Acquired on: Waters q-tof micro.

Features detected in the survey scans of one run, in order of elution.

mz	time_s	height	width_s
751.595	298	5.3e3	3
802.580	298	4.7e3	2
729.590	298	1.5e3	2
802.568	298	2.9e3	2
756.498	298	2.8e3	3
722.561	298	2.2e3	3
685.557	298	1.6e3	1
784.566	298	1.6e3	4
818.606	298	8.8e3	3
657.582	298	4.5e3	3
782.502	298	2.6e3	3
710.588	298	2.6e3	2
784.638	298	2.5e3	2
763.525	298	1.9e3	3
917.611	298	1.7e3	2
685.566	298	1.8e3	2
789.536	298	1.6e3	3
728.558	298	4.4e3	3
606.552	298	2.4e3	4
844.612	298	1.7e3	3
809.586	299	5.6e3	5
825.638	299	2.5e3	1
339.289	299	1.4e3	3
658.543	299	5.1e3	4
684.557	299	4.5e3	3
728.600	299	2.6e3	3
813.538	299	2.0e3	3
706.557	299	1.6e3	1
814.550	299	3.2e3	2
785.627	299	2.6e3	5
708.511	299	1.9e3	3
392.290	299	1.8e3	3
773.604	299	6.0e3	1
858.598	299	3.9e3	2
788.526	299	2.8e3	4
579.532	299	2.5e3	3
537.535	300	6.2e3	2
635.540	300	3.0e3	3
757.618	300	2.3e3	2
824.564	300	2.3e3	1
